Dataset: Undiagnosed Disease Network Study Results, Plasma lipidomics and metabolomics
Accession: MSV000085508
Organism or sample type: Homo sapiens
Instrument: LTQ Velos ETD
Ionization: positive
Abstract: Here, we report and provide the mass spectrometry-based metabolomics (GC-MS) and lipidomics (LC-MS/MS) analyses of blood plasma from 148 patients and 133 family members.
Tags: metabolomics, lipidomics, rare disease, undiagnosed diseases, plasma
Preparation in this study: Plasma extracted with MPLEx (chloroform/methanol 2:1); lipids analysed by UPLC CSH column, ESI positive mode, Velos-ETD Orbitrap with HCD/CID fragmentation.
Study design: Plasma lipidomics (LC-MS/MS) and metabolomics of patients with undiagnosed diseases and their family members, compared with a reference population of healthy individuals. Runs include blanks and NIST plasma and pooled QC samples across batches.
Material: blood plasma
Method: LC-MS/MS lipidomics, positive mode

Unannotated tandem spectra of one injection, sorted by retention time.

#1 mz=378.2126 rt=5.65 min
97.0612:232 99.0018:562 113.0513:383 115.0408:425 123.0397:238 141.1125:233 157.0821:297 360.2418:859 361.1206:656 378.2094:999

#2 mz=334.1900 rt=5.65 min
97.1046:208 99.1005:156 113.0599:200 115.0695:147 167.1125:215 169.1120:205 171.1969:218 299.1691:176 316.3059:469 317.2468:999

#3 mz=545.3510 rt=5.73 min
272.3387:280 273.3277:465 355.2819:170 445.1011:220 483.5514:196 487.3612:314 510.2950:178 527.3604:999 528.3069:484 536.5551:238

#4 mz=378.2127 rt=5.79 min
97.0908:414 99.0620:657 101.0635:315 111.1118:389 113.0565:386 115.0749:603 157.1523:536 248.2815:277 360.2609:999 361.2623:795

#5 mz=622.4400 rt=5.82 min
133.0862:999 134.0896:277 165.0913:224 177.1125:237 233.1903:212 234.1937:178 277.2168:405 278.2202:501 279.2229:249 605.4177:203

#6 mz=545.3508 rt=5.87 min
355.3017:120 485.3353:238 487.2244:212 499.3314:122 509.3799:154 510.4273:376 527.3494:999 528.3560:486 536.1437:195 536.9095:165

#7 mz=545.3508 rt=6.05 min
169.1481:207 343.1997:185 457.3588:187 468.4697:293 470.3519:183 501.3298:296 510.4154:469 526.5018:176 527.4850:999 528.3900:763

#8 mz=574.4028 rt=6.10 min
444.2955:32 472.9162:82 481.0967:999 481.8861:193 497.3320:30 539.3480:102 555.4927:29 556.4049:76 557.3231:211 565.1935:68

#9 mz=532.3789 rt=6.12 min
121.0650:190 133.0863:602 165.0914:313 177.1126:177 233.1906:280 277.2169:531 375.1729:999 403.2336:207 431.2358:854 487.2984:324

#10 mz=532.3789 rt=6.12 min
403.2980:31 431.2691:104 487.3268:480 515.3940:999 516.0129:24

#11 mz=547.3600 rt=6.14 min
417.3306:279 451.3307:246 452.4220:188 459.2856:160 485.4875:162 487.4067:423 489.3044:158 528.7894:434 529.5078:999 530.4459:888

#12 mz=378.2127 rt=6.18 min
99.0707:364 101.1269:228 113.0869:249 115.1515:376 123.1224:248 157.0398:389 248.1552:274 318.1937:223 360.2574:999 361.1550:690

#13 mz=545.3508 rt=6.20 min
413.2365:169 457.2164:148 478.4234:155 485.3304:217 487.2626:146 501.4156:145 510.2723:170 527.4330:999 528.4650:574 536.9605:180

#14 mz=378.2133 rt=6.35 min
97.0298:259 99.0616:554 111.0673:243 115.0471:317 123.1360:252 141.0826:263 157.1255:393 248.1174:272 360.2647:999 361.2169:946

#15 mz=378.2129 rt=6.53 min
99.0977:593 101.0549:315 111.1346:287 113.0390:444 115.0947:516 157.1488:453 248.2125:237 318.0056:294 360.3087:999 361.2096:845

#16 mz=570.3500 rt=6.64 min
184.0626:200 185.0673:55 550.5359:21 551.3904:999 552.3633:430 553.4083:33

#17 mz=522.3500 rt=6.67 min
104.1069:33 184.0738:999 185.0773:372 186.0781:286 504.3361:29 522.3497:20

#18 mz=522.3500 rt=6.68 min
184.0711:919 185.0486:356 186.0513:244 502.3591:44 503.4585:285 504.3445:999 505.0660:37

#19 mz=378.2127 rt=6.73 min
97.0446:323 99.0441:402 111.0530:176 113.0593:205 115.1060:331 157.0087:385 248.2631:201 359.3641:235 360.2599:999 361.1893:606

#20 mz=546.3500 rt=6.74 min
104.1071:447 105.1103:137 184.0739:999 185.0775:315 186.0782:155 527.3340:73 528.3367:109 546.3471:446

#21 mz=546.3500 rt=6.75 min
184.0681:271 185.0674:78 186.0938:27 526.4668:29 527.4089:999 528.3631:597 529.3755:139

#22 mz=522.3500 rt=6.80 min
104.1071:391 105.1103:122 184.0738:999 185.0775:357 186.0782:224 503.3337:33 504.3369:97 522.3467:208

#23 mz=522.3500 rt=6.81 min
184.1376:245 185.0951:74 503.4176:999 504.3007:332

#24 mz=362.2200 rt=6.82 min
97.0694:112 99.0837:195 101.1170:149 112.9975:186 115.0225:97 157.0819:201 270.3242:146 327.1848:163 343.6964:102 345.1803:999

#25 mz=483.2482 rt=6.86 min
104.1071:153 146.9823:227 184.0739:378 185.0774:23 337.2748:122 359.2567:15 439.2236:30 464.3150:40 465.3186:12 483.2498:999

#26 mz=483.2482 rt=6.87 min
104.1047:43 147.0658:54 184.0768:106 185.0697:8 337.2791:32 359.2767:46 439.2303:19 464.3658:324 465.3448:155 483.2550:999

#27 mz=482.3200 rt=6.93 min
104.1316:109 146.9861:79 184.0603:256 337.2871:61 359.3638:78 439.2892:27 464.3518:999 465.3357:71

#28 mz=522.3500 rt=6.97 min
184.0752:216 185.0744:81 186.1187:48 502.4256:40 503.4325:260 504.3913:999 505.1194:21

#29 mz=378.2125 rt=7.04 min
97.1342:326 99.1024:396 113.0664:296 115.1397:402 156.9808:381 318.2110:272 343.2572:277 359.3044:315 360.2867:999 361.1773:900

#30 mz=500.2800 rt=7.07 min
337.2748:40 439.2234:144 457.2339:999 500.2771:153
